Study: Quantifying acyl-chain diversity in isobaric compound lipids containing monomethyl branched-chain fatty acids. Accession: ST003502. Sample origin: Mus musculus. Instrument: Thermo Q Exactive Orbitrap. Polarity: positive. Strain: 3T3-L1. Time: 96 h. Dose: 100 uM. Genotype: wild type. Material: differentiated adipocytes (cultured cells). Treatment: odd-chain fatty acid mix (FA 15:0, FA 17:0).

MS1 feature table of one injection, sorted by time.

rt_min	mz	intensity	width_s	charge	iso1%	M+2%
14.94	372.3182	6.5e5	15	-	-	-
14.94	850.7838	6.5e5	2	-	-	-
14.94	846.7536	3.5e5	2	-	-	-
14.98	848.7681	3.3e6	1	1	56	-
14.98	850.7830	2.4e6	1	1	55	25
14.98	846.7532	1.7e6	1	1	56	-
14.98	818.7221	1.6e6	2	1	59	-
14.98	836.7680	1.6e6	1	1	57	-
14.98	834.7530	1.5e6	1	1	61	-
14.98	794.7216	1.3e6	1	1	53	-
14.98	876.7995	1.2e6	1	1	62	-
14.98	792.7060	1.1e6	1	1	57	-
14.98	808.7369	1.0e6	1	1	49	-
14.98	862.7837	9.7e5	1	1	59	-
14.98	874.7839	8.7e5	1	1	56	-
14.98	864.7989	7.3e5	1	1	58	27
14.98	806.7220	7.2e5	2	1	61	-
14.98	796.7354	5.9e5	2	-	-	-
14.98	810.7510	5.0e5	3	-	-	-
14.98	832.7374	4.0e5	4	-	-	-
15.03	822.7529	4.9e5	1	1	56	-
15.03	820.7374	4.6e5	1	1	66	-
15.03	848.7689	4.1e5	2	1	66	-
15.03	850.7839	3.5e5	2	1	63	-
15.06	820.7372	5.6e5	3	1	56	-
15.06	822.7529	5.5e5	3	1	63	-
15.06	848.7686	5.2e5	3	1	64	-
15.08	850.7836	3.8e5	3	1	59	-
15.18	822.7527	1.8e6	2	1	55	-
15.18	820.7372	1.5e6	2	1	60	-
15.18	848.7685	1.5e6	2	1	62	-
15.18	850.7836	1.3e6	2	1	62	30
15.18	836.7681	7.9e5	2	1	53	-
15.18	818.7219	7.2e5	2	1	53	-
15.18	846.7531	7.0e5	2	1	59	-
15.18	834.7529	6.5e5	2	1	55	-
15.18	876.7993	5.5e5	2	1	66	-
15.18	794.7213	5.4e5	2	1	60	-
15.18	864.7993	4.9e5	2	1	49	-
15.18	808.7369	4.8e5	2	1	54	-
15.18	701.6179	4.7e5	19	1	54	17
15.18	792.7063	4.3e5	2	1	51	-
15.18	862.7837	4.2e5	2	1	66	-
15.18	874.7848	3.9e5	2	1	62	-
15.23	836.7679	3.4e6	2	1	58	-
15.23	846.7527	2.9e6	2	1	65	-
15.23	818.7218	2.8e6	2	1	55	-
15.23	834.7528	2.6e6	2	1	62	-
15.23	876.7988	2.5e6	2	1	55	-
15.23	794.7211	2.2e6	2	-	-	-
15.23	808.7369	1.8e6	2	-	-	-
15.23	862.7837	1.8e6	2	1	62	-
15.23	864.7991	1.8e6	2	1	56	-
15.23	792.7058	1.7e6	2	-	-	-
15.23	874.7837	1.6e6	2	1	70	-
15.23	878.8130	1.4e6	2	1	46	-
15.23	806.7216	1.2e6	2	-	-	-
15.23	890.8152	6.6e5	2	-	-	-
15.23	407.2555	5.4e5	272	-	-	-
15.23	825.6932	4.7e5	2	-	-	-
15.23	827.7074	4.5e5	2	1	49	-
15.23	853.7232	4.4e5	3	1	57	-
15.23	659.4801	3.9e5	7	2	61	-
15.28	666.3673	6.6e5	13	1	41	-
15.29	722.4297	7.5e5	13	1	46	-
15.29	621.3093	7.4e5	14	-	-	-
15.29	822.7526	1.3e6	1	1	54	-
15.29	848.7684	1.1e6	1	1	59	-
15.29	820.7375	1.1e6	1	1	67	-
15.29	850.7833	9.0e5	1	1	59	-
15.29	708.4140	6.2e5	13	1	45	-
15.29	836.7685	5.3e5	1	1	68	-
15.29	846.7531	5.1e5	1	1	66	-
15.29	834.7533	4.4e5	2	1	59	-
15.29	818.7219	4.3e5	1	1	57	-
15.29	876.7989	4.1e5	2	1	66	-
15.29	794.7216	3.9e5	1	1	54	-
15.29	862.7841	3.5e5	2	-	-	-
15.34	822.7527	2.0e6	2	1	54	-
15.34	820.7375	1.7e6	2	1	61	-
15.34	848.7687	1.7e6	2	1	59	-
15.34	850.7834	1.4e6	2	1	52	24
15.34	836.7682	8.8e5	2	1	57	-
15.34	846.7531	8.1e5	2	1	56	-
15.34	818.7220	7.1e5	2	1	59	-
15.34	834.7534	7.0e5	2	1	59	-
15.34	876.7997	6.3e5	2	1	64	-
15.34	794.7216	5.5e5	2	1	63	-
15.34	864.7993	5.5e5	2	1	55	18
15.34	874.7844	5.4e5	2	1	48	-
15.34	808.7374	5.2e5	2	1	45	-
15.34	862.7840	4.9e5	2	1	67	-
15.34	792.7061	4.4e5	2	1	52	-
15.35	615.4540	3.7e5	7	2	66	-
15.40	429.2395	3.3e6	95	-	-	-
15.42	822.7528	9.3e5	2	1	57	-
15.42	820.7375	8.4e5	2	1	60	-
15.42	848.7685	8.2e5	2	1	57	-
15.42	850.7838	6.3e5	2	1	60	-
15.42	836.7686	4.1e5	2	-	-	-
15.42	593.4412	3.7e5	8	1	30	-
15.42	846.7532	3.7e5	1	-	-	-
15.42	876.8000	3.5e5	2	-	-	-
15.44	368.4243	9.2e5	16	1	32	-
15.48	393.2891	2.2e6	191	-	-	-
15.48	822.7529	1.3e6	2	1	56	-
15.48	848.7688	1.2e6	2	1	59	-
15.48	280.1618	1.2e6	206	-	-	-
15.48	820.7373	1.1e6	2	1	61	-
15.48	422.3257	9.6e5	152	-	-	-
15.48	850.7838	9.2e5	2	1	62	28
15.48	836.7681	7.1e5	2	1	55	-
15.48	824.7667	6.3e5	3	1	54	-
15.48	846.7532	5.9e5	3	-	-	-
15.48	834.7534	5.0e5	2	1	53	-
15.48	818.7223	4.7e5	3	1	56	-
15.48	864.7995	3.9e5	2	-	-	-
15.53	391.2571	4.0e5	121	-	-	-
15.54	822.7527	1.3e6	2	1	60	-
15.54	820.7375	1.2e6	2	1	61	-
15.54	848.7687	1.1e6	2	1	65	-
15.54	850.7836	1.1e6	2	-	-	-
15.54	836.7685	6.8e5	2	1	61	-
15.54	846.7533	6.0e5	2	1	50	-
15.54	834.7534	5.2e5	2	1	54	-
15.54	876.8001	5.1e5	3	-	-	-
15.54	864.7989	4.0e5	2	1	62	-
15.54	825.7716	3.7e5	2	1	29	-
15.54	862.7841	3.7e5	2	1	64	-
15.58	438.3475	1.3e6	145	-	-	-
15.60	371.3150	3.6e5	69	-	-	-
15.62	822.7528	2.3e6	1	1	57	-
15.62	820.7375	2.1e6	1	1	52	-
15.62	848.7686	2.0e6	1	1	65	-
15.62	850.7837	2.0e6	1	1	52	-
15.62	824.7671	1.3e6	1	1	41	-
15.62	836.7688	1.1e6	1	1	55	-
15.62	876.7996	1.0e6	1	1	48	-
15.62	846.7532	9.2e5	2	1	64	-
15.62	818.7221	8.2e5	1	1	50	-
15.62	834.7534	8.1e5	2	1	61	-
15.62	864.7991	7.3e5	2	1	67	29
15.62	794.7217	7.1e5	1	1	58	-
15.62	862.7844	6.5e5	2	1	60	-
15.62	808.7370	5.8e5	2	1	50	-
15.62	878.8140	5.7e5	2	1	61	-
15.62	792.7062	5.3e5	2	1	63	-
15.62	874.7844	5.2e5	2	1	58	-
15.62	796.7367	3.8e5	2	1	40	-
15.62	806.7223	3.4e5	3	1	50	-
15.65	261.1480	4.6e5	121	-	-	-
15.69	822.7525	1.3e6	1	1	64	-
15.69	820.7371	1.2e6	1	1	55	-
15.69	848.7684	1.2e6	1	1	56	-
15.69	850.7836	9.2e5	1	1	67	-
15.69	836.7685	6.1e5	1	1	61	-
15.69	846.7533	5.5e5	1	1	63	-
15.69	876.7992	4.9e5	1	1	64	-
15.69	818.7221	4.7e5	1	1	58	-
15.69	834.7533	4.5e5	1	1	65	-
15.69	794.7215	3.7e5	1	1	48	-
15.69	862.7845	3.5e5	2	1	63	-
15.69	864.7988	3.5e5	1	1	60	-
15.74	822.7531	1.5e6	1	1	57	-
15.74	848.7683	1.3e6	1	1	58	-
15.74	820.7374	1.2e6	1	1	55	-
15.74	850.7839	1.2e6	1	1	49	25
15.74	430.2428	9.3e5	95	-	-	-
15.74	836.7685	6.2e5	1	1	56	-
15.74	876.7997	5.6e5	1	1	57	-
15.74	834.7534	5.6e5	1	1	49	-
15.74	846.7526	5.3e5	1	1	69	-
15.74	818.7225	4.6e5	2	1	53	-
15.74	864.7991	4.4e5	1	1	52	-
15.74	794.7220	3.9e5	1	1	50	-
15.74	874.7843	3.8e5	2	1	46	-
15.74	808.7374	3.7e5	2	1	41	-
15.74	862.7844	3.7e5	1	1	55	-
15.83	822.7528	2.4e6	1	1	54	-
15.83	820.7374	2.2e6	1	1	55	-
15.83	848.7685	2.2e6	1	1	54	-
15.83	850.7840	1.8e6	1	1	58	28
15.83	824.7675	1.2e6	1	1	48	-
15.83	836.7688	1.0e6	1	1	53	-
15.83	846.7537	9.3e5	2	1	54	-
15.83	876.7998	8.5e5	2	1	60	-
15.83	834.7534	7.9e5	2	1	61	-
15.83	818.7223	7.7e5	2	1	50	-
15.83	864.7999	6.8e5	2	1	56	-
15.83	794.7218	6.4e5	2	-	-	-
15.83	862.7843	6.2e5	2	-	-	-
15.83	874.7844	6.1e5	2	-	-	-
15.83	808.7374	5.5e5	2	-	-	-
15.83	878.8143	5.3e5	2	1	57	-
15.83	792.7064	4.2e5	2	-	-	-
15.83	810.7521	3.7e5	3	-	-	-
15.86	312.3254	3.6e5	11	1	21	-
15.87	822.7532	5.5e5	4	-	-	-
15.89	848.7687	5.3e5	3	1	66	-
15.89	820.7373	5.2e5	3	1	60	-
15.94	822.7531	8.9e5	3	-	-	-
15.94	848.7689	8.0e5	2	1	54	-
15.94	820.7378	7.4e5	3	-	-	-
15.94	850.7840	7.0e5	2	1	48	-
15.94	836.7692	4.0e5	3	1	52	-
15.94	876.7997	3.8e5	2	-	-	-
15.94	846.7535	3.5e5	3	1	68	-
15.94	824.7674	3.5e5	3	1	52	-
16.00	822.7532	1.3e6	2	1	54	-
16.00	848.7685	1.2e6	2	1	56	-
16.00	850.7839	1.2e6	2	1	53	26
16.00	820.7376	1.1e6	2	1	55	-
16.00	836.7686	7.1e5	2	1	56	-
16.00	824.7674	6.4e5	2	1	45	-
16.00	876.7999	5.7e5	2	1	58	-
16.00	846.7530	4.8e5	2	1	58	-
16.00	834.7535	4.3e5	2	1	61	-
16.00	862.7846	4.1e5	2	1	37	-
16.00	818.7222	4.0e5	2	-	-	-
16.00	864.7997	3.9e5	2	1	55	-
16.00	794.7219	3.6e5	3	-	-	-
16.05	822.7529	3.8e6	1	1	52	-
16.05	848.7687	3.3e6	1	1	55	-
16.05	820.7376	3.2e6	1	1	48	-
16.05	850.7837	2.9e6	1	1	51	27
16.05	824.7675	1.9e6	1	1	51	-
16.05	836.7686	1.7e6	1	1	55	-
16.05	846.7532	1.4e6	1	1	59	-
16.05	876.7996	1.4e6	1	1	57	-
16.05	834.7534	1.2e6	1	1	57	-
16.05	864.7993	1.0e6	1	1	59	-
16.05	818.7223	1.0e6	1	1	66	-
16.05	794.7216	9.5e5	1	1	51	-
16.05	862.7848	9.5e5	1	1	62	-
16.05	808.7375	8.3e5	1	1	50	-
16.05	874.7842	7.9e5	1	1	66	-
16.05	878.8136	7.0e5	1	1	54	24
16.05	792.7070	6.1e5	1	-	-	-
16.05	806.7224	5.4e5	1	-	-	-
16.05	796.7365	5.1e5	1	-	-	-
16.05	810.7523	4.8e5	2	-	-	-
16.05	890.8157	3.6e5	2	-	-	-
16.07	368.4244	3.9e5	45	1	29	-
16.10	822.7529	1.6e6	1	1	47	-
16.10	848.7686	1.3e6	1	1	54	-
16.10	820.7378	1.3e6	1	1	56	-
16.10	850.7842	1.1e6	1	1	59	-
16.10	836.7691	7.3e5	1	1	49	-
16.10	824.7670	7.2e5	1	1	48	-
16.10	846.7534	5.7e5	1	1	62	-
16.10	876.7999	5.4e5	1	-	-	-
16.10	834.7533	5.0e5	1	-	-	-
16.10	862.7848	4.7e5	1	-	-	-
16.10	818.7226	4.4e5	2	-	-	-
16.10	794.7223	4.3e5	2	-	-	-
16.10	864.7994	3.8e5	1	-	-	-
16.10	808.7374	3.5e5	1	-	-	-
16.15	822.7530	6.6e5	1	1	48	-
16.23	822.7530	8.4e5	2	1	59	-
16.23	820.7378	8.1e5	2	1	55	-
16.23	848.7690	7.0e5	2	1	57	-
16.23	850.7841	5.7e5	2	1	60	29
16.23	836.7686	3.6e5	2	1	62	-
16.23	818.7225	3.5e5	2	1	53	-
16.33	822.7534	5.1e5	1	1	59	-
16.33	850.7840	4.7e5	1	-	-	-
16.37	822.7532	9.3e5	2	1	53	-
16.37	820.7379	7.3e5	2	1	56	-
16.37	848.7692	6.9e5	2	1	63	-
16.37	850.7840	6.6e5	3	1	62	-
16.37	836.7690	4.7e5	2	1	40	-
16.37	824.7674	4.4e5	2	1	48	-
16.37	846.7534	3.9e5	2	1	41	-
16.41	822.7530	7.9e5	1	1	59	-
16.41	820.7372	7.9e5	1	1	48	-
16.41	848.7687	7.3e5	2	1	62	-
16.41	850.7835	6.5e5	1	1	60	-
16.41	836.7688	4.5e5	1	1	51	-
16.42	822.4809	5.0e5	10	1	52	20
16.43	801.5517	1.0e6	10	1	53	-
16.43	829.5846	4.3e5	10	1	60	-
16.43	219.1740	4.0e5	10	1	16	-
16.49	848.7689	5.3e5	1	1	54	-
16.59	822.7535	1.1e6	2	1	52	-
16.59	820.7379	1.0e6	2	1	52	-
16.59	848.7690	9.8e5	2	1	60	-
16.59	850.7845	8.9e5	2	1	46	25
16.59	824.7678	5.7e5	2	1	41	-
16.59	836.7688	5.6e5	2	1	55	-
16.59	846.7540	4.6e5	2	1	57	-
16.59	876.8007	4.2e5	2	1	70	-
16.59	834.7540	4.2e5	2	1	53	-
16.61	450.3570	3.9e6	194	1	31	5
16.64	822.7532	2.4e6	1	1	57	-
16.64	820.7383	2.0e6	1	1	61	-
16.64	848.7692	2.0e6	1	1	60	-
16.64	850.7844	2.0e6	1	1	54	24
16.64	824.7679	1.2e6	1	1	45	15
16.64	836.7688	1.0e6	1	1	59	-
16.64	834.7541	8.7e5	1	1	53	-
16.64	876.8000	8.5e5	1	1	59	-
16.64	846.7539	8.2e5	1	1	56	-
16.64	862.7851	7.2e5	1	1	58	-
16.64	864.8005	6.8e5	1	1	55	24
16.64	818.7227	6.8e5	1	1	59	-
16.64	794.7222	6.0e5	2	1	57	-
16.64	878.8153	5.6e5	2	1	59	-
16.64	874.7855	5.4e5	1	1	62	-
16.64	808.7375	5.3e5	2	1	48	-
16.64	792.7067	4.2e5	2	1	55	-
16.64	810.7522	3.5e5	2	-	-	-
16.68	361.3265	4.9e5	6	-	-	-
16.70	360.3230	2.2e6	6	-	-	-
16.71	822.7534	1.6e6	2	1	50	-
16.71	820.7382	1.4e6	2	1	50	-
16.71	848.7696	1.3e6	2	1	59	-
16.71	850.7841	1.2e6	2	1	58	-
16.71	435.3214	1.2e6	188	-	-	-
16.71	824.7680	7.9e5	2	1	42	-
16.71	836.7690	7.6e5	2	1	59	-
16.71	876.8001	6.3e5	2	1	62	-
16.71	846.7539	5.9e5	2	1	50	-
16.71	834.7541	5.3e5	2	1	58	-
16.71	864.8002	4.7e5	2	1	56	-
16.71	818.7229	4.6e5	2	1	50	-
16.71	862.7849	4.5e5	2	1	59	-
16.71	878.8152	4.1e5	2	1	53	29
16.71	794.7223	3.7e5	2	1	62	-
16.71	874.7851	3.6e5	2	1	61	-
16.71	808.7372	3.5e5	3	1	58	-
16.72	419.3148	1.2e6	108	-	-	-
16.72	675.6757	3.5e5	7	1	43	14
16.73	441.2966	6.3e5	14	-	-	-
16.78	822.7537	7.4e5	3	1	52	-
16.78	848.7691	6.1e5	3	-	-	-
16.78	820.7378	5.7e5	3	1	51	-
16.78	824.7679	4.1e5	2	1	42	-
16.78	851.7879	3.7e5	3	1	45	-
16.78	836.7691	3.5e5	3	1	66	-
16.86	399.3462	4.1e5	113	1	29	-
16.87	822.7534	1.2e6	2	1	52	-
16.87	848.7695	1.0e6	2	1	58	-
16.87	820.7380	9.9e5	2	1	50	-
16.87	850.7844	9.7e5	2	1	57	26
16.87	824.7681	6.2e5	2	1	49	16
16.87	836.7691	5.4e5	2	1	58	-
16.87	876.8006	5.1e5	2	1	57	-
16.87	846.7540	4.7e5	2	1	55	-
16.87	862.7850	3.6e5	2	1	65	-
16.87	864.8005	3.6e5	2	1	56	-
16.87	818.7230	3.6e5	2	1	60	-
16.98	822.7539	9.8e5	1	1	60	-
16.98	848.7693	8.5e5	1	1	65	-
16.98	850.7849	8.0e5	1	1	61	-
16.98	820.7387	7.8e5	1	1	58	-
16.98	836.7693	5.0e5	1	1	55	-
16.98	846.7542	4.0e5	1	1	66	-
16.98	876.8004	4.0e5	1	1	66	-
16.98	864.8000	3.5e5	1	1	45	-
17.01	822.7537	7.3e5	1	1	55	-
17.01	848.7693	6.1e5	1	-	-	-
17.01	850.7849	6.0e5	1	1	48	-
17.01	821.7411	3.4e5	1	-	-	-
17.06	822.7535	3.7e6	2	1	54	-
17.06	848.7694	3.1e6	2	1	59	-
17.06	820.7383	3.0e6	2	1	57	-
17.06	850.7843	2.9e6	2	1	53	28
17.06	824.7679	1.8e6	2	1	48	-
17.06	836.7693	1.7e6	2	1	54	-
17.06	876.8006	1.4e6	2	1	56	-
17.06	846.7540	1.3e6	2	1	56	-
17.06	834.7539	1.2e6	2	1	49	-
17.06	864.8002	1.1e6	2	1	49	23
17.06	818.7231	1.0e6	2	1	55	-
17.06	794.7223	9.5e5	2	1	53	-
17.06	862.7853	9.0e5	2	1	65	-
17.06	808.7383	8.4e5	2	-	-	-
17.06	874.7854	8.4e5	2	1	61	-
17.06	878.8147	8.0e5	2	1	46	24
17.06	792.7067	6.4e5	2	-	-	-
17.06	796.7383	5.1e5	3	-	-	-
17.06	810.7528	4.7e5	2	-	-	-
17.06	806.7229	4.2e5	3	-	-	-
17.06	311.2576	4.0e5	8	1	23	-
17.06	890.8161	3.7e5	2	1	60	-
17.13	822.7538	1.0e6	1	1	53	-
17.13	848.7694	9.3e5	1	1	54	-
17.13	850.7843	9.0e5	1	1	55	-
17.13	820.7385	8.9e5	1	-	-	-
17.13	824.7683	5.2e5	1	1	50	-
17.13	836.7690	4.6e5	1	1	54	-
17.13	846.7536	4.0e5	1	1	49	-
17.13	876.8009	3.5e5	1	-	-	-
17.16	822.7534	1.3e6	2	1	54	-
17.16	850.7842	1.1e6	2	1	52	27
17.16	848.7694	1.1e6	2	1	61	-
17.16	820.7385	1.1e6	2	1	55	-
17.16	824.7679	7.4e5	2	1	49	-
17.16	836.7694	6.3e5	2	1	55	-
17.16	876.8008	5.8e5	2	1	57	-
